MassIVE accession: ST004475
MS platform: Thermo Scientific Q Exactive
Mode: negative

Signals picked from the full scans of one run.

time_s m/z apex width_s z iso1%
63 118.918 7.0e5 2 - -
64 160.935 7.4e5 6 - -
67 158.939 4.6e5 6 - -
68 91.022 1.8e6 2 - -
68 473.282 6.3e6 5 1 29
68 695.312 3.3e6 5 1 39
68 489.277 1.8e6 4 1 29
68 393.278 1.7e6 6 1 27
68 698.286 1.3e6 5 1 29
68 420.296 5.4e5 7 1 25
68 723.594 4.8e5 4 1 34
68 387.097 4.4e5 6 1 25
69 417.322 6.5e7 6 1 26
69 165.041 1.9e7 6 1 4
69 149.009 3.6e6 6 1 3
69 695.563 2.8e6 6 1 46
69 166.040 2.0e6 6 1 5
69 447.064 1.7e6 6 - -
69 225.025 1.1e6 7 - -
69 403.306 7.5e5 6 1 24
69 93.001 7.4e5 6 - -
69 225.062 6.7e5 8 - -
69 429.195 6.7e5 4 1 21
69 433.066 6.2e5 6 - -
69 388.156 5.2e5 7 - -
69 417.049 4.5e5 6 - -
69 521.082 4.4e5 5 1 43
69 343.170 4.2e5 8 1 28
70 313.078 1.3e7 6 1 7
70 314.078 2.3e6 6 1 9
70 449.060 4.4e5 6 - -
70 150.009 3.7e5 7 - -
70 666.536 1.4e6 6 - -
70 339.200 8.9e5 5 1 19
70 375.275 8.7e5 6 1 27
70 225.008 7.7e5 9 - -
70 417.594 4.7e5 6 - -
71 389.291 1.6e8 6 1 24
71 667.532 6.2e6 6 1 37
71 365.246 3.1e6 7 1 19
71 325.184 2.1e6 6 1 19
71 224.028 1.9e6 7 - -
71 265.148 1.7e6 4 1 15
71 389.537 1.2e6 6 1 23
71 359.048 1.1e6 6 1 21
71 431.301 1.1e6 5 1 21
71 371.066 9.5e5 6 1 19
71 389.048 8.1e5 4 1 31
71 694.567 7.3e5 6 - -
71 491.358 6.8e5 5 1 34
71 437.240 6.7e5 6 - -
71 361.187 6.6e5 6 1 17
71 448.063 5.5e5 6 - -
71 392.265 4.8e5 6 - -
71 415.306 4.1e5 5 1 30
71 311.169 2.4e6 6 1 18
71 463.327 2.4e6 4 1 25
71 433.317 2.3e6 5 1 21
71 305.215 1.5e6 4 1 14
71 840.575 1.3e6 5 1 53
71 389.045 1.1e6 5 1 23
71 403.270 9.8e5 5 1 26
71 297.153 9.0e5 6 1 16
71 361.260 8.3e5 5 1 19
71 461.348 5.7e5 6 1 40
72 239.060 2.1e7 7 1 6
72 223.028 1.3e7 7 1 5
72 291.200 5.9e6 3 1 17
72 297.047 3.2e6 6 1 6
72 240.059 3.2e6 7 1 7
72 373.045 3.2e6 6 1 22
72 374.245 2.9e6 6 1 21
72 434.266 2.5e6 6 1 23
72 445.199 5.5e5 4 1 29
72 389.041 5.2e5 6 - -
72 816.576 3.9e5 4 1 50
72 277.184 1.1e7 3 1 14
72 473.218 4.8e6 5 1 24
72 315.137 1.7e6 3 1 18
72 331.264 9.8e5 3 1 26
72 311.295 7.1e5 3 1 23
72 301.166 6.4e5 9 - -
72 389.541 5.8e5 4 1 23
72 298.047 4.8e5 7 - -
72 233.155 3.9e5 10 - -
73 283.264 6.1e7 2 1 19
73 411.067 2.7e7 4 1 18
73 303.233 9.8e6 3 1 22
73 281.248 5.2e6 3 1 17
73 613.541 4.8e6 2 1 41
73 327.233 4.7e6 3 1 19
73 329.249 1.7e6 3 1 23
73 474.063 1.5e6 9 1 19
73 641.572 1.3e6 3 1 41
73 493.070 1.3e6 3 1 18
73 365.267 1.2e6 3 - -
73 305.248 6.4e5 3 - -
73 148.028 6.2e5 9 - -
73 307.264 5.8e5 2 - -
73 269.249 4.9e5 3 - -
74 255.233 4.2e7 3 1 17
74 279.233 4.8e6 2 1 16
74 585.510 2.7e6 2 1 37
74 301.217 2.5e6 3 1 20
74 299.026 2.4e6 7 - -
74 337.236 9.0e5 2 - -
74 220.073 5.5e5 11 - -
74 356.190 4.4e5 3 1 33
74 360.200 4.2e5 2 - -
74 300.026 4.2e5 7 - -
74 301.015 3.6e5 2 - -
74 322.185 3.1e6 3 1 18
74 297.243 1.7e6 3 1 21
74 269.212 9.5e5 4 - -
74 235.170 9.0e5 3 - -
74 299.259 8.5e5 3 - -
74 554.346 7.8e5 3 1 25
74 330.174 6.9e5 3 - -
74 582.377 6.8e5 3 - -
74 320.169 6.6e5 3 - -
74 291.164 5.0e5 3 - -
74 305.179 4.4e5 3 - -
74 602.346 4.4e5 3 - -
74 299.202 4.0e5 3 - -
74 300.200 4.0e5 3 - -
75 282.153 1.9e6 3 1 17
75 293.176 1.8e6 5 1 19
75 242.122 1.3e6 4 - -
75 244.138 1.2e6 3 - -
75 271.228 6.7e5 3 1 15
75 276.127 4.4e5 3 - -
75 138.988 4.2e5 10 - -
75 258.153 3.8e5 3 - -
75 172.991 2.5e6 10 1 6
75 259.118 1.3e6 9 1 14
75 242.176 8.7e5 5 - -
75 215.092 7.4e5 9 1 14
75 277.129 7.1e5 8 - -
75 273.134 4.9e5 9 - -
75 217.108 4.8e5 9 - -
75 243.123 4.4e5 7 - -
75 291.145 4.1e5 9 - -
75 93.035 4.0e5 15 - -
76 116.929 1.3e6 9 - -
76 125.899 7.8e5 12 - -
76 231.087 5.0e5 9 - -
76 245.103 4.0e5 9 - -
76 140.964 7.4e5 7 - -
76 187.097 5.9e5 10 - -
76 233.103 4.8e5 9 - -
76 180.923 3.7e5 6 - -
77 217.003 7.5e6 13 1 6
77 125.900 1.1e6 12 - -
77 158.939 7.4e5 9 - -
77 177.077 6.0e5 9 - -
77 234.976 5.2e5 13 - -
77 160.935 4.8e5 9 - -
78 83.025 6.6e6 17 1 4
78 123.902 2.6e6 11 - -
78 223.020 1.6e6 11 - -
78 145.051 1.2e6 9 - -
78 155.874 6.4e5 8 - -
78 165.019 5.3e5 10 - -
78 146.908 5.1e5 7 - -
78 201.077 4.4e5 9 - -
78 175.061 4.3e5 9 - -
78 127.897 3.8e5 11 - -
78 141.017 6.4e7 16 1 4
78 119.035 8.0e5 14 - -
78 129.019 3.9e5 11 - -
78 314.946 3.8e5 13 - -
79 217.976 1.2e6 12 - -
79 103.040 7.9e5 14 - -
79 299.006 6.3e5 10 - -
79 128.035 5.2e5 13 - -
79 305.023 4.1e5 9 - -
79 92.975 3.6e5 16 - -
79 138.020 1.1e6 25 1 6
79 110.976 5.6e5 7 - -
79 137.024 3.9e5 13 - -
80 105.989 1.2e6 17 - -
80 159.066 8.3e5 10 - -
80 143.021 5.7e5 16 - -
80 143.915 5.3e5 7 - -
80 201.025 2.7e6 15 1 7
80 80.917 8.9e5 6 - -
80 146.966 8.3e5 8 - -
80 78.919 7.0e5 6 - -
80 99.926 6.1e5 9 - -
81 98.949 9.6e5 10 - -
82 365.246 1.1e6 10 1 19
82 140.963 7.4e5 6 - -
82 393.278 7.2e5 9 1 21
83 165.837 5.3e5 18 - -
84 165.041 8.0e5 7 - -
84 197.808 2.7e7 7 - -
84 195.811 2.2e7 7 - -
84 199.805 1.3e7 7 1 2
84 132.868 3.0e6 13 - -
84 155.866 2.7e6 7 - -
